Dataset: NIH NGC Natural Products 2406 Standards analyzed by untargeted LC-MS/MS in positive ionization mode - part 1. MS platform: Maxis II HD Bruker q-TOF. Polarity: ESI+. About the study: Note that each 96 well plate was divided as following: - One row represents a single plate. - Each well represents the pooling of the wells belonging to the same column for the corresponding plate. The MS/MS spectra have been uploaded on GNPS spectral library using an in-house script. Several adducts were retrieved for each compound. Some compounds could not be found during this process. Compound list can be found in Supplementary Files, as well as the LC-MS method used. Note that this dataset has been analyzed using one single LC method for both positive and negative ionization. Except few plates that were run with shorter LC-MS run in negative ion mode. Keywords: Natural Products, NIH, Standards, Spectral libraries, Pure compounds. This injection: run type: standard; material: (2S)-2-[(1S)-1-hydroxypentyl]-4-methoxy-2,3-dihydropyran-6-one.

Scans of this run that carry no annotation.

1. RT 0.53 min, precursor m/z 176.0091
147.004 4
146.006 22
137.005 15
125.011 9
116.994 4
116.005 26
107.995 5
104.014 32
97.992 4
96.003 20
95.009 100
86.993 4
86.004 65
77.988 4

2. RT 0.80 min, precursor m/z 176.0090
166.177 4
146.008 9
116.005 35
107.001 4
104.014 21
95.996 13
95.010 100
86.996 15
86.003 17
76.997 24
72.990 5

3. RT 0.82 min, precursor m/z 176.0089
146.007 19
125.011 6
116.006 13
108.993 6
107.048 5
107.000 10
104.013 35
95.998 8
95.008 100
86.993 10
86.004 34
76.998 12

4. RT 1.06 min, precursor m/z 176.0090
146.007 10
120.965 5
118.945 7
116.005 47
104.014 78
97.006 5
96.005 16
95.008 100
86.110 4
86.004 37
76.999 11

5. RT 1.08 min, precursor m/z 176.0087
146.006 11
117.996 5
116.006 25
107.987 5
107.001 17
104.015 27
95.008 100
87.007 5
86.992 14
86.002 43

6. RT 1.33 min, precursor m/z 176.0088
138.982 5
125.010 9
120.963 4
117.996 4
116.004 27
107.003 12
104.014 30
96.006 4
95.009 100
86.992 16
86.004 38
77.994 7
76.988 5
73.979 5

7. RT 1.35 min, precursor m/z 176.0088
146.007 5
125.011 12
116.996 8
116.005 29
108.994 5
107.004 8
104.014 29
97.994 4
96.006 9
95.068 6
95.009 100
86.991 9
86.004 52
81.996 5

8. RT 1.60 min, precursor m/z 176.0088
146.009 20
125.011 27
116.006 47
109.026 6
104.014 46
100.934 6
100.019 6
99.007 8
95.998 41
95.008 100
94.992 18
86.002 61
79.020 9
78.993 10

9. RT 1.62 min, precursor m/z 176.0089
125.010 6
117.006 6
116.007 29
109.985 5
104.015 35
95.999 15
95.009 100
87.998 11
87.928 6
86.991 5
86.003 29
81.015 5
77.987 14
76.996 10

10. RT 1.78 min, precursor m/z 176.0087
146.004 7
116.008 24
104.013 18
97.995 7
95.999 17
95.009 100
94.904 6
88.926 5
87.997 11
86.996 15
86.003 49
85.956 5
84.980 6
77.001 6

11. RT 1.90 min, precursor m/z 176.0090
146.007 49
125.010 16
120.960 6
116.005 56
108.997 6
104.015 94
96.007 18
95.045 6
95.009 100
87.998 8
86.993 11
86.003 21
85.982 6
76.997 6

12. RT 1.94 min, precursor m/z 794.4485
409.184 84
405.175 29
387.199 31
225.148 67
209.151 53
207.137 98
193.159 53
189.126 33
153.090 27
149.095 38
137.095 100
133.101 21
123.080 29
95.086 28
